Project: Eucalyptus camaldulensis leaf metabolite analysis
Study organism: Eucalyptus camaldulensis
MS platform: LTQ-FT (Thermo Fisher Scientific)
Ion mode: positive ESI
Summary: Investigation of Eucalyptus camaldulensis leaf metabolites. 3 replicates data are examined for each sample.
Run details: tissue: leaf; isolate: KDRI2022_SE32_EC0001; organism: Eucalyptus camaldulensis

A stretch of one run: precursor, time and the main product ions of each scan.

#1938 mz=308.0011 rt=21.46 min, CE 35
175.0300 10 | 180.0913 3 | 201.9921 29 | 208.0755 6 | 209.0951 10 | 244.0453 89 | 245.0545 13 | 265.9485 50 | 280.0807 100

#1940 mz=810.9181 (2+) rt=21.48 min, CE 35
665.8360 16 | 666.5195 11 | 680.0522 87 | 681.0186 6 | 722.6072 21 | 727.7256 8 | 736.3655 100 | 737.0063 72 | 787.8198 14 | 788.4778 15 | 793.2006 12 | 994.4183 5 | 1065.4480 13 | 1066.4243 7 | 1164.5049 28 | 1165.5770 14 | 1221.5461 11 | 1222.5851 8

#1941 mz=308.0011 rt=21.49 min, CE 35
174.9708 9 | 180.1373 3 | 201.9649 29 | 208.0673 7 | 209.0734 9 | 244.0510 87 | 245.1181 12 | 265.9741 51 | 280.0186 100

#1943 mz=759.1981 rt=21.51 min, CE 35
303.0888 67 | 345.1062 5 | 399.1640 7 | 429.0082 10 | 434.9827 8 | 465.0016 100 | 493.1564 9 | 537.3499 5 | 574.9404 13 | 579.2582 5 | 597.0518 37 | 615.8537 4 | 627.0696 67 | 676.6074 4 | 678.3976 5 | 682.6354 7 | 729.3972 12 | 741.1878 24

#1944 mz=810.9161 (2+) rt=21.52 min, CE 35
308.2441 3 | 665.7992 8 | 666.4067 6 | 680.0412 50 | 680.9470 6 | 722.6204 13 | 727.7387 4 | 736.5704 100 | 737.4590 8 | 788.0872 18 | 793.5850 6 | 994.4668 4 | 1065.4810 8 | 1066.5881 4 | 1164.4868 17 | 1165.5634 10 | 1221.5408 7 | 1222.5726 5

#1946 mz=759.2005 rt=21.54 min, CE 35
281.0196 5 | 303.0709 38 | 354.1194 5 | 391.0820 8 | 399.1434 8 | 435.0929 10 | 447.0694 7 | 465.1655 100 | 502.1656 5 | 597.0867 24 | 626.9976 70 | 693.9327 5 | 715.2851 7 | 722.9517 6 | 731.8323 5 | 738.1022 5 | 741.1041 14 | 746.7840 5

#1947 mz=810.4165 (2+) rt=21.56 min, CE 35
666.1703 15 | 680.0644 50 | 680.9234 4 | 722.4481 10 | 723.0759 7 | 728.0018 4 | 736.5917 100 | 737.4363 9 | 788.0596 18 | 793.6279 7 | 801.6583 4 | 994.4692 4 | 1065.5215 7 | 1066.4929 3 | 1164.5129 17 | 1165.5507 9 | 1221.5979 9 | 1222.5977 4

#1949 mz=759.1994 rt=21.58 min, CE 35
303.1550 46 | 399.0210 12 | 435.0515 8 | 447.3637 7 | 465.0369 100 | 489.2180 5 | 579.2219 11 | 597.1597 20 | 627.1176 100 | 667.3370 5 | 678.5360 6 | 697.0801 5 | 715.2852 7 | 728.9470 6 | 736.9548 11 | 739.2758 6 | 740.2963 7 | 741.2029 10

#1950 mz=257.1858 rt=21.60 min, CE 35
211.1907 100

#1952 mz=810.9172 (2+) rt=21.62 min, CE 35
666.0688 16 | 680.0349 56 | 681.0358 4 | 722.5906 14 | 727.7341 4 | 736.5573 100 | 737.4416 8 | 788.0746 20 | 793.2745 7 | 794.0115 3 | 994.4443 3 | 1065.4636 8 | 1066.4423 4 | 1164.5234 17 | 1165.5703 9 | 1221.5391 8 | 1222.5498 4

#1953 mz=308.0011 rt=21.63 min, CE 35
175.0730 8 | 180.1405 4 | 201.9971 29 | 208.0793 7 | 209.1048 9 | 244.0416 92 | 245.0413 13 | 265.9590 53 | 279.9958 100

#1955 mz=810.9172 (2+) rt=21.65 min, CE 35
666.1015 21 | 679.8892 54 | 680.5112 34 | 722.6171 23 | 727.6779 7 | 736.3718 100 | 737.0002 74 | 788.1061 28 | 788.9970 5 | 792.8499 5 | 793.5876 11 | 994.4575 7 | 1065.5077 11 | 1066.5886 6 | 1164.4885 28 | 1165.5354 17 | 1221.5895 11 | 1222.6111 7

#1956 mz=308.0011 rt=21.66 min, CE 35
175.0327 8 | 180.1472 4 | 202.0804 29 | 208.0638 7 | 209.1552 9 | 244.0675 91 | 245.0974 13 | 265.9517 49 | 280.0165 100

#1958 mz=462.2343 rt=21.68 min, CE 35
241.1112 77 | 265.2511 23 | 300.0177 17 | 318.0867 38 | 320.2942 13 | 322.2843 10 | 329.1904 12 | 331.1060 100 | 331.7323 26 | 372.1625 10 | 381.1589 49 | 381.8645 10 | 410.1553 16 | 419.2920 45 | 426.7462 44 | 444.1654 36 | 444.9445 32 | 453.2075 54

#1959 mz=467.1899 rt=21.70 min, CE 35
203.1411 3 | 287.1113 38 | 305.1767 11 | 347.0995 10 | 437.3138 4 | 449.2201 100

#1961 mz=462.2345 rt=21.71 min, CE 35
200.0027 9 | 241.2128 63 | 265.3182 21 | 300.1022 25 | 318.2723 27 | 320.2314 12 | 322.3027 13 | 331.2707 100 | 372.0770 11 | 381.3048 45 | 410.3635 20 | 419.1762 16 | 419.7897 12 | 426.1669 10 | 426.8410 42 | 444.2227 33 | 444.9445 42 | 453.3755 60

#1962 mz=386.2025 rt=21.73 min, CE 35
115.1182 6 | 133.0060 3 | 150.1563 3 | 162.9262 6 | 206.9928 7 | 225.1697 7 | 236.9368 27 | 258.2422 8 | 258.8468 21 | 294.8917 100 | 320.0698 7 | 367.8617 6 | 368.7151 50 | 377.4102 3

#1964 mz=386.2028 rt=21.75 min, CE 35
115.0527 7 | 145.0834 3 | 163.0037 4 | 206.8235 7 | 225.1088 6 | 236.9805 19 | 258.7404 27 | 294.8707 100 | 368.6863 49

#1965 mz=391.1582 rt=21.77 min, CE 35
149.1030 13 | 166.9109 6 | 229.0819 6 | 245.1326 7 | 259.2111 100 | 275.2051 33 | 287.2624 3 | 301.1586 32 | 305.1853 6 | 310.1757 9 | 317.0768 21 | 319.1686 3 | 324.7572 6 | 330.9009 9 | 347.3005 7 | 361.0597 4 | 373.1865 19 | 381.9414 4

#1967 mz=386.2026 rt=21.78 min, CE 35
115.0771 8 | 132.9984 3 | 163.0235 5 | 207.0294 7 | 225.1290 11 | 236.9193 25 | 258.1404 6 | 258.9144 29 | 294.8696 100 | 320.0671 5 | 367.7024 5 | 368.7431 50

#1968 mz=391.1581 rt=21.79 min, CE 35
148.9827 14 | 167.0692 5 | 171.1860 6 | 229.0967 12 | 259.1886 100 | 275.1504 47 | 300.9855 40 | 305.3232 5 | 309.8564 15 | 310.6748 5 | 317.0903 23 | 333.1321 11 | 345.3007 5 | 347.3417 6 | 355.0545 5 | 361.1473 8 | 373.1743 14 | 381.8529 10

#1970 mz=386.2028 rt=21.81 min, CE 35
115.0749 10 | 132.9796 4 | 163.0147 6 | 206.9620 9 | 225.1769 13 | 236.8762 26 | 240.7839 4 | 254.1331 4 | 258.2377 9 | 258.8879 31 | 277.0800 3 | 294.3528 17 | 294.9837 100 | 320.2148 6 | 367.9838 11 | 368.7283 56

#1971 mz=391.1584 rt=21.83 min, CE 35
149.1018 25 | 167.0829 9 | 171.0384 12 | 228.9802 8 | 245.1296 8 | 259.2303 100 | 275.1621 81 | 278.9343 21 | 301.2452 27 | 305.2019 21 | 309.7068 39 | 325.1703 7 | 333.2465 11 | 344.9472 21 | 347.2511 32 | 361.2989 13 | 373.2094 27 | 382.0991 22

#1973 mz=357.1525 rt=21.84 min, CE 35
177.0451 5 | 185.0918 9 | 195.1618 100 | 203.0970 12 | 237.1456 7 | 339.1383 7

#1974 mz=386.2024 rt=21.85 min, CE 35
115.0827 10 | 133.0730 4 | 162.8545 6 | 207.0659 7 | 224.2670 4 | 225.1516 26 | 236.9938 28 | 240.9670 4 | 258.7273 31 | 294.8557 100 | 305.0000 3 | 367.6631 5 | 368.6534 53 | 377.0470 3

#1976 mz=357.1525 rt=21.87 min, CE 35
185.1144 7 | 195.1659 100 | 203.1157 10 | 237.0954 7 | 275.9966 8 | 339.1918 5

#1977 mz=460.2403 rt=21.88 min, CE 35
195.0646 28 | 253.2100 23 | 281.2356 25 | 290.0833 18 | 298.1784 37 | 305.2266 18 | 313.1410 100 | 339.2753 62 | 347.2415 34 | 379.0536 32 | 399.2589 17 | 414.1450 69 | 415.2206 26 | 416.2706 33 | 424.8635 52 | 442.1406 34 | 443.0974 31 | 451.1602 21

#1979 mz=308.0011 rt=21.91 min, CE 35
174.9847 7 | 180.1349 3 | 202.0829 30 | 208.0794 8 | 209.1391 9 | 238.0247 4 | 244.0635 90 | 245.1151 13 | 266.0677 55 | 280.0375 100

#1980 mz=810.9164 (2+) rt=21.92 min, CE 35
308.1832 3 | 666.0272 13 | 679.8087 29 | 680.4544 26 | 722.4010 9 | 723.0109 8 | 727.6748 4 | 736.5626 100 | 737.4728 7 | 788.0762 19 | 793.2238 7 | 994.4340 4 | 1065.4407 7 | 1066.4558 4 | 1164.4968 16 | 1165.5465 9 | 1221.5308 7 | 1222.5876 5

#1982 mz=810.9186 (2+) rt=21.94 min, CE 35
665.8387 9 | 666.5933 7 | 680.0410 51 | 680.9265 7 | 722.3902 8 | 723.0331 8 | 727.7195 4 | 736.5551 100 | 737.4269 13 | 788.1023 19 | 793.1324 8 | 801.6373 5 | 994.4568 5 | 1065.4452 7 | 1164.4988 18 | 1165.5537 9 | 1221.5341 7 | 1222.5774 5

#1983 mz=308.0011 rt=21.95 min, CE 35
174.9825 9 | 202.0598 29 | 208.0869 8 | 209.1469 9 | 244.0755 87 | 245.1257 13 | 265.9444 51 | 280.0010 100

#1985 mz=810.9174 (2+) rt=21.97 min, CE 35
665.8904 7 | 666.6123 5 | 680.0726 50 | 680.9573 4 | 722.6137 12 | 727.7386 6 | 736.5683 100 | 737.4399 9 | 787.9627 10 | 788.6935 8 | 793.5833 8 | 994.5178 4 | 1065.4644 7 | 1066.4553 3 | 1164.4977 15 | 1165.5479 8 | 1221.4639 6 | 1222.5249 4

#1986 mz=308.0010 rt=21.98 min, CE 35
175.0528 8 | 201.9538 27 | 208.0860 9 | 209.0717 10 | 238.0158 3 | 244.0671 88 | 245.0411 13 | 266.0128 50 | 279.9818 100

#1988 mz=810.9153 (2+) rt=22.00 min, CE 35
665.8772 13 | 666.5307 12 | 679.8829 55 | 680.5205 36 | 722.3596 10 | 723.0654 12 | 727.7659 8 | 736.3612 100 | 736.9982 67 | 787.8690 17 | 788.5767 15 | 793.1899 12 | 994.3843 6 | 1065.4772 13 | 1066.4873 6 | 1164.4901 27 | 1165.5148 16 | 1221.5686 12

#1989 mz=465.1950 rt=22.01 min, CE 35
177.1164 10 | 203.0482 54 | 275.0465 18 | 291.1576 14 | 303.1855 7 | 343.1165 5 | 359.2650 12 | 361.1999 34 | 375.2285 11 | 379.1591 100 | 447.1890 37

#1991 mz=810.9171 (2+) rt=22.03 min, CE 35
666.0977 27 | 680.0327 98 | 680.9624 12 | 722.6137 27 | 727.7062 10 | 736.3318 100 | 736.9595 97 | 788.1187 32 | 792.7950 6 | 793.5814 14 | 801.6749 8 | 994.4614 8 | 1065.5200 15 | 1066.4780 7 | 1164.4945 35 | 1165.5051 20 | 1221.5562 14 | 1222.5802 10

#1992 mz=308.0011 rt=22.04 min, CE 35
174.9571 9 | 180.0903 3 | 202.0116 28 | 208.0670 7 | 209.1699 9 | 244.0358 91 | 245.0544 12 | 265.9624 50 | 280.0076 100

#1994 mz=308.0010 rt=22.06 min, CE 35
174.9911 9 | 180.0479 3 | 201.9948 28 | 208.0912 8 | 209.0976 8 | 238.0094 3 | 244.0342 86 | 245.1354 12 | 265.9498 51 | 280.0190 100

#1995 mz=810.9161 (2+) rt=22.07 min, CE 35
666.1049 14 | 679.8164 28 | 680.4878 27 | 722.5922 12 | 727.6860 6 | 736.5786 100 | 737.4440 9 | 787.8145 10 | 788.4782 10 | 793.1786 8 | 801.6544 4 | 994.4910 4 | 1065.4424 7 | 1066.4634 4 | 1164.4902 18 | 1165.5693 9 | 1221.5116 6 | 1222.5154 4

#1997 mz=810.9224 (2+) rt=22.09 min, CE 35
665.8314 10 | 666.6041 8 | 679.8323 32 | 680.5060 25 | 722.3672 9 | 723.1202 7 | 727.6780 4 | 736.5886 100 | 737.4565 8 | 788.1215 20 | 793.2092 8 | 994.5460 5 | 1065.5120 8 | 1066.5537 4 | 1164.5907 19 | 1165.5458 10 | 1221.5759 7 | 1222.5884 4

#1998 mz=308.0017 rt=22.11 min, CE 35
174.9929 8 | 201.9684 31 | 208.1171 8 | 209.0996 10 | 244.0591 89 | 245.0712 13 | 265.9573 48 | 279.9889 100

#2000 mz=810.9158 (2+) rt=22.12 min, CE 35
666.1208 15 | 679.8758 32 | 680.4897 21 | 722.6259 16 | 727.6994 4 | 736.5922 100 | 737.4427 9 | 788.0830 18 | 792.8597 4 | 793.6791 7 | 801.6287 3 | 994.4838 4 | 1065.4808 8 | 1066.5116 4 | 1164.4922 17 | 1165.5759 10 | 1221.5011 7 | 1222.5591 5

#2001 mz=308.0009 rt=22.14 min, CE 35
174.9475 9 | 180.1725 3 | 202.0135 26 | 208.0564 8 | 209.0456 9 | 237.9069 3 | 244.0610 89 | 245.0503 13 | 265.9660 51 | 280.0192 100

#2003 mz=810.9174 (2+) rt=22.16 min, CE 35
308.2289 4 | 666.0336 20 | 679.8004 46 | 680.4885 37 | 722.5888 19 | 727.6352 8 | 736.3564 100 | 737.0051 67 | 787.8864 15 | 788.5460 12 | 793.1951 13 | 994.4466 5 | 1065.4535 12 | 1066.5181 6 | 1164.5134 25 | 1165.5461 12 | 1221.5745 10 | 1222.5720 6

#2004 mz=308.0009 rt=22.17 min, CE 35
175.0854 9 | 180.0753 4 | 201.9953 29 | 208.0693 8 | 209.0860 9 | 244.0602 92 | 245.1152 12 | 265.9553 53 | 280.0002 100

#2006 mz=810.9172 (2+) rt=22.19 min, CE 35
666.1113 14 | 679.7924 32 | 680.4943 31 | 722.4429 8 | 723.0659 6 | 727.6924 4 | 736.5912 100 | 737.4794 8 | 787.8748 10 | 788.5458 10 | 793.3227 7 | 794.0732 4 | 801.6415 4 | 1065.4932 8 | 1164.5195 16 | 1165.5936 10 | 1221.5491 7 | 1222.5813 5

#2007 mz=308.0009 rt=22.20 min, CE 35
174.9774 8 | 201.9854 26 | 208.0672 7 | 209.1064 8 | 238.0378 3 | 244.0547 89 | 245.1374 13 | 266.0022 53 | 279.9987 100

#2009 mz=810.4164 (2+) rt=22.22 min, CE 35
665.8368 13 | 666.5702 8 | 679.8343 45 | 680.4659 45 | 722.6291 24 | 727.6775 9 | 736.3872 100 | 737.0030 74 | 788.1021 35 | 792.7263 6 | 793.6309 12 | 994.5334 8 | 1065.4470 12 | 1066.5068 6 | 1164.5039 28 | 1165.5343 16 | 1221.5931 12 | 1222.5614 8

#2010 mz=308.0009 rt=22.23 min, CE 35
174.9780 9 | 180.0888 3 | 201.9748 30 | 208.0951 8 | 209.1184 10 | 238.0304 3 | 244.0524 91 | 245.0794 13 | 265.9109 56 | 280.0270 100

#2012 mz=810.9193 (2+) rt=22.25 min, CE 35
665.8707 15 | 666.5095 11 | 679.8768 62 | 680.4952 38 | 722.5888 22 | 727.7277 10 | 736.3704 100 | 737.0062 81 | 787.8745 20 | 788.5298 15 | 793.5546 14 | 994.4378 7 | 1065.4966 14 | 1066.5349 7 | 1164.5054 30 | 1165.5415 17 | 1221.5763 14 | 1222.5875 7

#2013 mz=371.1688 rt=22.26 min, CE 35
185.1011 11 | 191.0678 5 | 197.2263 4 | 203.1086 100 | 209.2414 23 | 278.2040 38 | 278.8838 9 | 281.2509 17 | 283.1790 6 | 290.1005 26 | 324.2914 5 | 326.1771 11 | 327.2300 20 | 335.0510 5 | 341.1500 7 | 353.2477 85 | 362.0764 93 | 363.0217 6

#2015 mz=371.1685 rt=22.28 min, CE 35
185.1475 20 | 197.0651 21 | 203.1118 93 | 209.1745 26 | 269.0972 5 | 278.1498 21 | 281.2847 14 | 285.2897 12 | 287.1498 10 | 317.2049 6 | 326.0067 5 | 327.0420 8 | 335.1548 13 | 340.8887 9 | 350.1117 10 | 353.1222 54 | 362.0513 100 | 362.7718 14

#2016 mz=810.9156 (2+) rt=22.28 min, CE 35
666.0827 14 | 680.0541 52 | 680.8947 3 | 722.6304 14 | 727.6450 5 | 736.5945 100 | 737.4586 8 | 788.1030 17 | 793.2162 7 | 801.6871 4 | 994.4526 4 | 1065.4658 8 | 1066.4775 4 | 1164.4761 19 | 1165.5616 9 | 1221.5660 8 | 1222.5922 5

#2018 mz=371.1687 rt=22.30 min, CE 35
135.1407 3 | 185.0390 14 | 190.8925 5 | 197.1502 13 | 201.0938 3 | 203.1461 75 | 209.0327 13 | 256.9711 9 | 272.1733 4 | 281.0366 18 | 290.0684 12 | 325.0638 4 | 326.1350 8 | 327.3350 8 | 341.3810 5 | 353.1545 100 | 362.0632 66 | 362.8030 18

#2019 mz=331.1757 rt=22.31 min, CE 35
135.1106 17 | 151.0778 11 | 153.0282 12 | 169.1627 100 | 203.1030 30 | 211.2014 7 | 228.0036 8 | 265.1811 12 | 270.9126 8 | 273.0538 10 | 277.1859 8 | 285.1854 9 | 287.2078 14 | 295.0269 16 | 313.1091 94 | 314.1859 9 | 316.1336 12 | 322.2429 9

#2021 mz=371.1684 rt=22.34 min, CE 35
185.0785 10 | 197.1683 14 | 203.0486 62 | 209.1362 7 | 276.9144 6 | 278.1894 5 | 281.0910 8 | 290.3174 10 | 311.1855 3 | 341.3529 3 | 353.1660 100 | 361.8339 57 | 362.8298 4

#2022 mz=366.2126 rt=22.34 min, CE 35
135.1306 6 | 151.0483 11 | 168.9329 6 | 313.0547 6 | 330.8739 100

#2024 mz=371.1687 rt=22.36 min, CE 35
185.0904 4 | 197.2172 4 | 203.0890 29 | 209.0771 7 | 290.0885 8 | 313.1715 3 | 353.2657 100 | 361.9529 15

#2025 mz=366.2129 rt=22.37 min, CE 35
135.0730 7 | 151.1230 10 | 169.1781 5 | 186.8739 5 | 312.9609 6 | 330.8962 100

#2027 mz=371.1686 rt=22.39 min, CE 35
203.1376 14 | 208.9422 4 | 278.0065 3 | 284.9512 3 | 326.2564 4 | 353.1844 100 | 362.1240 17
